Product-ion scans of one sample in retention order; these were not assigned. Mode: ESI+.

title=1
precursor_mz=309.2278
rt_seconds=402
	59.0514 → 17
	59.0640 → 11
	95.0917 → 3
	98.9751 → 4
	101.0623 → 8
	102.0661 → 3
	116.9682 → 6
	117.0934 → 13
	123.0782 → 2
	127.0742 → 3
	131.0831 → 2
	175.1358 → 6
	189.0061 → 8
	195.0432 → 14
	196.0340 → 2
	196.0453 → 2
	204.9789 → 13
	226.9942 → 16
	251.1841 → 9
	274.1183 → 4
	281.2501 → 3
	291.1921 → 3
	291.2408 → 4
	292.1449 → 6
	292.1922 → 10
	292.2467 → 7
	292.2540 → 4
	309.2249 → 100

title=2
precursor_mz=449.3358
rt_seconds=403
	59.0627 → 100
	116.9689 → 4
	177.0940 → 5
	195.0361 → 22
	255.0035 → 5
	262.8317 → 5
	273.0107 → 3
	292.9980 → 4
	305.2023 → 4
	329.0020 → 3
	352.2884 → 3
	368.3291 → 3
	369.2940 → 5
	372.9920 → 4
	387.0862 → 3
	388.9489 → 8
	389.1395 → 5
	389.2280 → 3
	405.0358 → 3
	414.2893 → 11
	414.3152 → 7
	417.2549 → 3
	431.0141 → 3
	431.2647 → 4
	431.3072 → 3
	432.3080 → 7
	432.3307 → 3
	432.3982 → 3

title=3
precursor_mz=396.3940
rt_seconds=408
	55.0557 → 4
	57.0710 → 6
	59.0627 → 100
	71.0868 → 4
	87.0448 → 4
	101.0597 → 26
	113.1341 → 4
	115.0735 → 5
	149.0231 → 82
	159.0645 → 6
	159.1014 → 5
	183.1166 → 3
	217.1458 → 3
	249.0791 → 10
	261.1464 → 8
	261.1600 → 5
	274.9400 → 3
	276.9233 → 3
	343.2259 → 7
	351.2291 → 4
	351.2431 → 4
	361.2044 → 3
	361.2270 → 5
	378.1895 → 5
	379.2137 → 46
	379.2612 → 7
	379.3088 → 3
	396.3942 → 56

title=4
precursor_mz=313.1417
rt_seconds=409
	59.0592 → 2
	59.0634 → 2
	59.0663 → 2
	65.0382 → 2
	71.0887 → 2
	87.0444 → 2
	91.0551 → 92
	119.0874 → 8
	131.0630 → 1
	149.0222 → 100
	150.8420 → 1
	150.8515 → 3
	166.0609 → 2
	178.0740 → 5
	192.9484 → 1
	201.1219 → 1
	205.0845 → 30
	208.8883 → 5
	213.0785 → 5
	295.2451 → 8
	295.2524 → 3
	296.1601 → 6
	296.1882 → 13
	296.1978 → 5

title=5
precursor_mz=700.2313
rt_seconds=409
	147.0647 → 4
	207.0307 → 2
	221.0856 → 16
	223.0631 → 2
	266.9998 → 9
	281.0527 → 14
	297.0822 → 3
	299.0635 → 3
	326.9650 → 3
	341.0228 → 3
	355.0701 → 45
	369.1235 → 2
	371.1024 → 30
	400.9832 → 21
	415.0391 → 11
	429.0922 → 4
	445.1171 → 4
	489.0577 → 20
	503.1041 → 5
	519.1431 → 3
	537.4937 → 4
	577.1279 → 32
	580.5188 → 2
	580.5442 → 4
	593.1580 → 100
	602.5177 → 7
	683.2125 → 2
	700.2335 → 56

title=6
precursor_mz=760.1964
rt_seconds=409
	184.0729 → 4
	207.0318 → 1
	223.0657 → 5
	225.0453 → 1
	265.0175 → 1
	266.9960 → 3
	281.0490 → 7
	285.0115 → 1
	297.0829 → 4
	341.0201 → 5
	355.0706 → 36
	359.0385 → 1
	371.1022 → 36
	415.0382 → 2
	429.0906 → 8
	445.1211 → 6
	447.0981 → 2
	460.9563 → 2
	474.9995 → 2
	503.1005 → 1
	505.0965 → 1
	549.0175 → 2
	579.1145 → 1
	637.0883 → 5
	653.1195 → 6
	743.1728 → 2
	757.7443 → 1
	760.2007 → 100

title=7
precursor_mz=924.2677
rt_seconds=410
	221.0863 → 1
	223.0631 → 2
	265.0204 → 1
	267.0021 → 2
	281.0506 → 6
	285.0072 → 1
	297.0799 → 4
	299.0550 → 1
	341.0206 → 8
	344.9774 → 1
	355.0699 → 29
	359.0238 → 1
	371.1020 → 24
	415.0527 → 1
	429.0894 → 23
	445.1182 → 15
	503.1019 → 3
	519.1411 → 2
	651.1344 → 1
	651.1550 → 1
	864.4083 → 1
	873.2067 → 1
	889.2318 → 11
	889.2927 → 1
	924.2709 → 100

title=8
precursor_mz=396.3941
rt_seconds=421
	55.0567 → 2
	57.0717 → 3
	59.0625 → 100
	71.0858 → 4
	87.0447 → 3
	101.0596 → 29
	113.1326 → 5
	115.0760 → 3
	117.0924 → 2
	119.0701 → 2
	121.0310 → 2
	149.0231 → 80
	159.0655 → 1
	159.1004 → 3
	187.0952 → 2
	203.1341 → 1
	217.1429 → 4
	249.0776 → 8
	261.1490 → 11
	275.9408 → 2
	325.2142 → 1
	351.2334 → 5
	361.1954 → 4
	361.2892 → 1
	378.2830 → 1
	379.2116 → 51
	379.3073 → 3
	396.3970 → 58

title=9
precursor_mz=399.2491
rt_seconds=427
	57.0729 → 2
	59.0622 → 8
	101.0965 → 4
	143.0076 → 3
	157.1164 → 2
	173.0974 → 4
	175.1142 → 2
	199.0727 → 19
	217.0199 → 4
	256.9651 → 7
	269.1902 → 5
	278.9320 → 4
	279.0262 → 2
	279.0543 → 3
	296.2961 → 5
	299.1616 → 25
	324.9893 → 3
	338.8786 → 2
	338.9632 → 40
	339.3456 → 3
	356.9775 → 3
	363.3062 → 4
	381.3144 → 14
	382.2039 → 4
	382.2905 → 2
	382.3694 → 8
	382.4023 → 3
	399.2505 → 100

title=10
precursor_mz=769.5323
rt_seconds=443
	184.0747 → 56
	217.0192 → 10
	254.0884 → 3
	271.9819 → 2
	328.2607 → 4
	492.3461 → 23
	496.3765 → 2
	574.5065 → 8
	574.5437 → 3
	575.4659 → 5
	575.5066 → 34
	575.5326 → 5
	579.5305 → 34
	579.5545 → 8
	580.5430 → 23
	586.5276 → 10
	710.5270 → 20
	752.5695 → 20
	762.6008 → 85
	769.5313 → 100

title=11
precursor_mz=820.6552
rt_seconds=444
	184.0739 → 12
	762.5988 → 100
	820.6530 → 14

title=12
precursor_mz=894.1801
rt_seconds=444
	147.0669 → 4
	221.0835 → 7
	281.0541 → 3
	355.0673 → 3
	400.9862 → 4
	415.0419 → 3
	429.0990 → 3
	475.0009 → 5
	489.0425 → 3
	534.9672 → 10
	549.0239 → 7
	594.9319 → 16
	608.9926 → 11
	623.0532 → 3
	668.9521 → 19
	668.9801 → 4
	682.9828 → 6
	683.0071 → 13
	757.0059 → 6
	757.0383 → 13
	762.6300 → 3
	771.0801 → 19
	787.0952 → 14
	787.1257 → 4
	845.0966 → 23
	859.1511 → 42
	877.1556 → 42
	894.1824 → 100

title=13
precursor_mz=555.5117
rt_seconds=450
	59.0632 → 34
	195.0348 → 6
	217.0177 → 7
	217.0275 → 1
	264.2630 → 1
	282.2802 → 5
	356.0655 → 4
	361.2829 → 2
	372.0915 → 3
	372.1030 → 1
	390.9643 → 3
	495.2212 → 9
	497.2742 → 7
	497.2920 → 4
	497.3954 → 2
	537.5414 → 16
	538.5074 → 2
	538.5257 → 4
	538.5512 → 4
	555.5081 → 100

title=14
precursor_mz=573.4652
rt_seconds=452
	59.0631 → 27
	195.0344 → 30
	217.0240 → 1
	282.2092 → 4
	285.2426 → 4
	299.2229 → 4
	299.2612 → 8
	300.2686 → 5
	313.2765 → 5
	314.2815 → 2
	327.3018 → 4
	328.2895 → 7
	341.3074 → 3
	383.3405 → 1
	384.3061 → 4
	538.4884 → 40
	556.4326 → 5
	556.4860 → 13
	573.4683 → 100

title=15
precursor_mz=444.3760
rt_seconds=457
	59.0626 → 48
	89.0603 → 4
	121.0634 → 4
	133.0874 → 6
	135.1161 → 2
	165.0893 → 4
	175.1531 → 3
	185.1177 → 8
	199.0670 → 2
	203.1805 → 2
	209.1167 → 2
	233.1788 → 2
	250.1827 → 8
	277.2147 → 2
	299.1624 → 3
	315.1812 → 24
	324.2281 → 2
	347.3096 → 2
	347.3233 → 3
	384.2005 → 8
	384.2329 → 4
	399.2491 → 14
	409.3766 → 8
	427.2024 → 2
	427.2272 → 2
	427.3076 → 62
	427.3760 → 20
	444.3777 → 100

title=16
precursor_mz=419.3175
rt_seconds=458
	57.0715 → 10
	59.0643 → 3
	71.0872 → 24
	85.1000 → 8
	85.1059 → 1
	127.1500 → 28
	149.0226 → 100
	183.1901 → 7
	195.0342 → 10
	232.9989 → 2
	275.1476 → 5
	275.1686 → 16
	293.1736 → 19
	298.9019 → 2
	298.9275 → 9
	299.0164 → 44
	314.9846 → 42
	340.9516 → 5
	358.9254 → 8
	359.0310 → 13
	359.0417 → 13
	359.1714 → 3
	383.3335 → 11
	384.3027 → 3
	384.3276 → 8

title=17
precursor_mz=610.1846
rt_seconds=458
	73.0488 → 2
	147.0656 → 2
	149.0442 → 1
	221.0846 → 11
	266.9991 → 9
	268.9784 → 1
	281.0510 → 12
	285.0090 → 2
	299.0616 → 1
	326.9667 → 2
	355.0703 → 67
	371.1006 → 2
	400.9825 → 7
	415.0360 → 5
	489.0550 → 3
	577.1234 → 3
	593.1566 → 1
	610.1825 → 100

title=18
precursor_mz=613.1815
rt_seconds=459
	73.0488 → 1
	147.0677 → 1
	221.0852 → 2
	222.0851 → 2
	223.0801 → 2
	224.0852 → 1
	267.0011 → 1
	267.9994 → 2
	268.9983 → 2
	269.9967 → 1
	281.0513 → 2
	282.0536 → 2
	283.0483 → 3
	284.0481 → 2
	287.0082 → 1
	355.0710 → 5
	356.0711 → 11
	357.0666 → 14
	358.0674 → 15
	374.0960 → 1
	401.9867 → 1
	402.9839 → 2
	403.9850 → 2
	417.0283 → 1
	418.0352 → 2
	492.0583 → 1
	580.1245 → 2
	613.1814 → 100

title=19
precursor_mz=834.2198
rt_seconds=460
	147.0666 → 4
	149.0462 → 2
	221.0838 → 16
	281.0475 → 9
	341.0165 → 3
	355.0738 → 10
	371.1026 → 2
	400.9840 → 12
	415.0377 → 6
	460.9518 → 9
	475.0025 → 10
	489.0582 → 8
	534.9691 → 36
	549.0127 → 6
	549.0358 → 3
	563.0796 → 2
	579.5352 → 4
	608.9860 → 13
	623.0368 → 33
	697.0681 → 11
	711.1061 → 43
	727.1380 → 33
	785.1248 → 8
	799.1656 → 5
	799.1883 → 8
	801.1652 → 2
	817.1919 → 100
	834.2162 → 99

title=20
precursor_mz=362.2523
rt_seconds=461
	67.0562 → 3
	76.0406 → 7
	81.0727 → 7
	95.0884 → 6
	109.1008 → 3
	121.1025 → 6
	133.1045 → 6
	135.1171 → 3
	137.0955 → 4
	145.0969 → 3
	200.9709 → 3
	214.1511 → 3
	215.1804 → 6
	233.1906 → 13
	251.2036 → 31
	280.2323 → 5
	308.2209 → 34
	309.2229 → 5
	320.9625 → 11
	326.2306 → 100
	326.2724 → 4
	327.1813 → 3
	327.2539 → 16
	327.2835 → 4
	344.2287 → 4
	344.2455 → 25
	344.2633 → 6
	362.2516 → 55

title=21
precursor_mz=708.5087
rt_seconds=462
	383.1400 → 1
	439.2030 → 5
	495.2664 → 22
	551.3280 → 28
	607.3907 → 39
	663.4551 → 76
	708.5137 → 100

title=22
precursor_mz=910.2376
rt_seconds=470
	221.0844 → 4
	281.0529 → 2
	341.0193 → 2
	355.0698 → 5
	356.0685 → 2
	357.0712 → 4
	371.0995 → 5
	372.1093 → 2
	373.0997 → 3
	429.0905 → 2
	431.0870 → 3
	445.1200 → 3
	447.1174 → 2
	476.9996 → 2
	536.9634 → 4
	565.0783 → 2
	608.9896 → 2
	610.9842 → 7
	625.0423 → 4
	698.0680 → 2
	699.0582 → 11
	785.1327 → 3
	786.1243 → 4
	787.1303 → 33
	802.1621 → 3
	803.1622 → 31
	893.2045 → 9
	910.2371 → 100

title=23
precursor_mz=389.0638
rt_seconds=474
	116.9684 → 25
	134.9787 → 4
	152.9891 → 2
	195.0362 → 100
	329.0077 → 2
	371.0543 → 20
	389.0645 → 7

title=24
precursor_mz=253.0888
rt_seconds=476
	59.0631 → 42
	88.9384 → 2
	114.9529 → 2
	116.9683 → 61
	134.9793 → 5
	152.9896 → 2
	195.0364 → 100
	253.0895 → 12

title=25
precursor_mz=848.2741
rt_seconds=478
	147.0643 → 1
	207.0311 → 1
	221.0841 → 1
	223.0656 → 2
	266.9977 → 4
	281.0520 → 6
	285.0087 → 1
	297.0832 → 3
	299.0476 → 1
	299.0715 → 1
	341.0179 → 10
	355.0698 → 31
	371.1027 → 36
	415.0359 → 2
	429.0891 → 15
	445.1212 → 20
	503.1103 → 3
	517.1588 → 1
	519.1168 → 1
	519.1365 → 3
	519.1589 → 1
	563.0786 → 1
	593.1377 → 1
	723.3455 → 1
	790.6357 → 2
	790.6619 → 1
	831.1831 → 1
	848.2696 → 100

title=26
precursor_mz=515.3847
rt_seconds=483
	59.0624 → 13
	101.0599 → 1
	116.9680 → 1
	129.0578 → 2
	143.0184 → 1
	176.1368 → 2
	195.0347 → 5
	237.0834 → 3
	239.0024 → 1
	298.2447 → 1
	299.1106 → 1
	312.2657 → 2
	351.0472 → 2
	352.8690 → 2
	394.9746 → 1
	437.9871 → 1
	454.9745 → 6
	455.0088 → 2
	455.1004 → 2
	469.2910 → 1
	480.3761 → 1
	497.4411 → 1
	498.2420 → 1
	498.3271 → 2
	498.4358 → 1
	498.4613 → 9
	498.5014 → 1
	515.3829 → 100

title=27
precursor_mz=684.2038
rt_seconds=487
	73.0486 → 3
	147.0658 → 5
	149.0448 → 2
	207.0326 → 9
	221.0850 → 22
	223.0636 → 2
	225.0435 → 3
	239.0953 → 1
	266.9997 → 9
	281.0520 → 14
	285.0102 → 1
	295.1037 → 6
	299.0627 → 1
	324.9872 → 3
	341.0183 → 55
	355.0710 → 53
	359.0291 → 8
	400.9854 → 10
	415.0380 → 2
	429.0888 → 96
	445.1200 → 3
	475.0035 → 3
	489.0561 → 5
	563.0749 → 2
	651.1443 → 2
	667.1779 → 1
	682.0087 → 3
	684.2009 → 100

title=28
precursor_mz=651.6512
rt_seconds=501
	59.0628 → 10
	59.0883 → 1
	195.0382 → 4
	253.0849 → 1
	309.3344 → 1
	310.3006 → 2
	327.3336 → 1
	415.2292 → 1
	457.2943 → 1
	534.5178 → 1
	554.4559 → 1
	569.4406 → 2
	593.5748 → 1
	593.5983 → 4
	649.6283 → 1
	651.6506 → 100

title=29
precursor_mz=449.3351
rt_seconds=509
	59.0630 → 81
	116.9669 → 3
	195.0359 → 14
	232.9913 → 1
	255.0026 → 1
	255.0826 → 2
	414.3023 → 4
	432.3068 → 2
	449.3376 → 100

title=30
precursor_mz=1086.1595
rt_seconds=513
	221.0839 → 3
	281.0506 → 1
	355.0701 → 1
	400.9852 → 1
	415.0367 → 1
	460.9514 → 1
	475.0042 → 1
	534.9689 → 2
	549.0234 → 1
	594.9367 → 1
	608.9882 → 2
	668.9539 → 3
	683.0067 → 1
	728.9219 → 1
	742.9736 → 5
	757.0187 → 2
	788.8898 → 4
	802.9409 → 5
	816.9908 → 1
	831.0455 → 2
	876.9595 → 13
	891.0102 → 7
	965.0299 → 40
	1053.0979 → 64
	1069.1315 → 41
	1086.1594 → 100

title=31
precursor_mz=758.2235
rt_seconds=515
	73.0483 → 1
	147.0654 → 4
	149.0446 → 1
	207.0321 → 3
	221.0846 → 10
	225.0432 → 1
	239.0951 → 1
	266.9991 → 2
	281.0517 → 42
	295.1035 → 2
	299.0623 → 6
	324.9870 → 1
	326.9663 → 4
	341.0187 → 21
	355.0705 → 17
	359.0279 → 2
	369.1227 → 1
	400.9854 → 1
	415.0373 → 17
	429.0897 → 27
	445.1194 → 1
	475.0033 → 2
	489.0560 → 1
	503.1078 → 38
	563.0734 → 1
	741.1963 → 2
	755.7905 → 2
	758.2205 → 100

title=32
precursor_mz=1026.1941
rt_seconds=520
	147.0655 → 1
	221.0843 → 4
	281.0515 → 1
	341.0181 → 1
	355.0699 → 1
	400.9837 → 1
	415.0359 → 1
	460.9516 → 1
	475.0034 → 1
	534.9709 → 2
	549.0222 → 1
	594.9369 → 3
	608.9885 → 3
	623.0394 → 1
	654.9055 → 1
	668.9552 → 1
	683.0083 → 3
	697.0572 → 1
	728.9237 → 5
	742.9727 → 8
	771.0826 → 1
	816.9938 → 15
	831.0450 → 5
	905.0640 → 35
	919.1136 → 1
	993.1355 → 39
	1009.1633 → 11
	1026.1943 → 100

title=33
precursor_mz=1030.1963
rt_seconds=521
	221.0804 → 1
	596.9271 → 1
	598.9363 → 1
	610.9857 → 1
	611.9908 → 1
	612.9836 → 1
	670.9565 → 1
	687.0112 → 1
	730.9233 → 1
	731.9182 → 2
	732.9270 → 2
	744.9550 → 1
	745.9718 → 1
	746.9706 → 4
	819.0008 → 2
	819.9977 → 4
	820.9886 → 7
	834.0496 → 1
	835.0397 → 4
	907.0721 → 4
	908.0621 → 5
	909.0648 → 22
	935.5446 → 1
	996.1312 → 1
	997.1351 → 30
	1013.1638 → 12
	1026.8810 → 1
	1030.1892 → 100

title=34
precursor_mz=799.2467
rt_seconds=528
	59.0628 → 11
	217.0169 → 6
	411.0455 → 13
	587.0500 → 2
	605.0635 → 2
	605.0825 → 2
	739.0676 → 1
	781.0723 → 1
	781.1003 → 1
	799.2494 → 100

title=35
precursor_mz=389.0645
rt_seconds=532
	116.9680 → 25
	129.0543 → 1
	134.9785 → 4
	152.9885 → 2
	195.0364 → 100
	329.0040 → 2
	371.0561 → 24
	389.0652 → 9

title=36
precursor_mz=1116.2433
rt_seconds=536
	221.0834 → 4
	281.0515 → 1
	355.0693 → 1
	400.9837 → 1
	475.0022 → 1
	534.9677 → 1
	549.0213 → 1
	594.9308 → 1
	608.9907 → 2
	668.9582 → 1
	683.0091 → 2
	728.9228 → 2
	742.9767 → 4
	757.0363 → 1
	802.9375 → 1
	816.9936 → 8
	831.0444 → 4
	891.0092 → 3
	905.0651 → 18
	919.1174 → 2
	979.0781 → 5
	993.1346 → 28
	1009.1659 → 26
	1067.1552 → 6
	1081.2064 → 11
	1083.1847 → 2
	1099.2131 → 14
	1116.2396 → 100

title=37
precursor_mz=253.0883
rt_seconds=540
	59.0631 → 42
	88.9374 → 2
	114.9525 → 2
	116.9683 → 64
	134.9791 → 5
	152.9890 → 2
	195.0365 → 100
	236.1716 → 1
	253.0899 → 12

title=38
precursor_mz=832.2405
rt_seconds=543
	73.0484 → 1
	147.0656 → 3
	149.0449 → 1
	207.0323 → 3
	221.0847 → 19
	225.0428 → 1
	239.0949 → 1
	266.9996 → 5
	281.0516 → 29
	285.0099 → 1
	295.1034 → 4
	299.0621 → 5
	326.9669 → 3
	341.0187 → 13
	353.9383 → 1
	355.0699 → 68
	359.0263 → 2
	369.1225 → 2
	400.9849 → 4
	415.0378 → 14
	429.0894 → 21
	475.0047 → 1
	489.0560 → 4
	503.1078 → 20
	577.1269 → 10
	815.2130 → 5
	829.5665 → 3
	832.2374 → 100

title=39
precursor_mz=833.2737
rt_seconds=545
	147.0656 → 4
	207.0321 → 4
	221.0844 → 22
	222.0858 → 9
	266.9989 → 5
	281.0518 → 35
	282.0524 → 18
	295.1035 → 4
	296.1058 → 3
	299.0608 → 5
	300.0627 → 3
	341.0182 → 11
	342.0187 → 8
	355.0709 → 100
	356.0721 → 80
	400.9850 → 3
	401.9857 → 3
	415.0375 → 11
	416.0373 → 11
	429.0893 → 14
	430.0903 → 17
	490.0560 → 3
	503.1069 → 11
	504.1093 → 19
	577.1260 → 4
	578.1252 → 11
	816.2141 → 9
	830.5624 → 5

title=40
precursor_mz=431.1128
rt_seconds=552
	116.9677 → 14
	134.9787 → 3
	152.9881 → 1
	195.0357 → 58
	237.0826 → 100
	310.9793 → 1
	431.1097 → 9

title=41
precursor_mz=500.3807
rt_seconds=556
	57.0377 → 7
	59.0513 → 10
	99.0806 → 1
	117.0918 → 6
	175.1313 → 9
	195.0369 → 3
	233.1652 → 3
	233.1781 → 8
	291.2245 → 5
	370.1893 → 1
	374.9675 → 3
	483.3528 → 43
	483.4318 → 7
	500.3772 → 100

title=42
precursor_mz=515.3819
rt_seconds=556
	59.0625 → 12
	116.9700 → 6
	195.0337 → 21
	237.0801 → 8
	237.0873 → 4
	321.2467 → 9
	454.9604 → 4
	454.9745 → 17
	455.0046 → 8
	498.4409 → 4
	498.4583 → 8
	515.3838 → 100

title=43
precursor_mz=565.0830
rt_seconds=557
	116.9693 → 3
	195.0358 → 26
	268.9487 → 3
	310.9960 → 5
	329.0065 → 13
	353.0462 → 4
	369.8655 → 2
	371.0548 → 100
	565.0865 → 9

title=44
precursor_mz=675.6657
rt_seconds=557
	281.2844 → 3
	359.3446 → 1
	360.3510 → 43
	638.5759 → 5
	640.6260 → 100
	641.6898 → 4
	641.9211 → 2
	642.0688 → 4
	642.1114 → 2
	642.2849 → 11
	642.4816 → 5
	642.6693 → 4
	642.8835 → 2
	658.6379 → 7
	675.6637 → 8

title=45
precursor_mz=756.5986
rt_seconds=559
	100.1162 → 1
	337.2418 → 21
	338.2605 → 1
	355.2534 → 5
	360.3577 → 1
	397.2931 → 3
	398.3102 → 1
	416.3177 → 2
	483.3699 → 1
	633.5444 → 1
	640.6129 → 1
	696.5885 → 41
	714.5972 → 3
	756.6089 → 100

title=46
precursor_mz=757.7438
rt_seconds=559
	83.0883 → 2
	100.1128 → 27
	281.0613 → 1
	337.2424 → 4
	338.2450 → 5
	355.2547 → 2
	356.2552 → 1
	397.2896 → 1
	398.3003 → 1
	416.3116 → 1
	696.5895 → 1
	697.5904 → 19
	755.3109 → 1
	757.7401 → 100

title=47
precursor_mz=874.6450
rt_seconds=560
	217.0188 → 43
	680.6219 → 100
	797.5648 → 1
	874.6504 → 78

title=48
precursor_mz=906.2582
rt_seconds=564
	147.0655 → 2
	149.0447 → 1
	207.0322 → 3
	221.0844 → 12
	225.0428 → 1
	239.0947 → 1
	266.9990 → 2
	281.0514 → 13
	295.1031 → 5
	299.0612 → 2
	326.9662 → 1
	341.0184 → 15
	355.0699 → 39
	359.0276 → 2
	369.1215 → 2
	400.9842 → 2
	415.0370 → 5
	429.0880 → 53
	475.0023 → 1
	489.0542 → 2
	503.1068 → 7
	563.0739 → 1
	577.1243 → 2
	651.1436 → 3
	889.2310 → 5
	903.3497 → 2
	906.2554 → 100

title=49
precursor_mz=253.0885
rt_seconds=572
	59.0630 → 43
	59.0843 → 1
	88.9372 → 2
	114.9519 → 2
	116.9682 → 71
	134.9792 → 6
	152.9914 → 3
	195.0361 → 100
	236.1745 → 1
	253.0886 → 12

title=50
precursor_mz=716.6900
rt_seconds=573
	59.0623 → 91
	133.0861 → 13
	356.9731 → 16
	381.0172 → 22
	609.2549 → 100
	627.2560 → 28
	627.3002 → 21
	699.5049 → 37
	699.6244 → 68

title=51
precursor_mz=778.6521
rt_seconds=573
	193.0132 → 3
	209.0131 → 3
	221.0483 → 15
	225.0106 → 1
	237.0435 → 8
	239.0551 → 2
	253.0376 → 2
	255.0512 → 1
	461.2767 → 1
	461.2935 → 2
	473.3300 → 23
	477.2866 → 1
	479.3026 → 3
	489.3265 → 4
	491.3394 → 12
	507.3447 → 2
	535.4548 → 1
	713.5555 → 1
	713.5864 → 2
	725.6108 → 7
	725.6431 → 1
	731.5721 → 5
	731.6195 → 1
	743.6226 → 100
	760.6429 → 2
	761.6290 → 23
	776.1983 → 1
	778.6566 → 90

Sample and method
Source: Homo sapiens
Run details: run type: standard; material: lipid standards; method: positive mode
Study: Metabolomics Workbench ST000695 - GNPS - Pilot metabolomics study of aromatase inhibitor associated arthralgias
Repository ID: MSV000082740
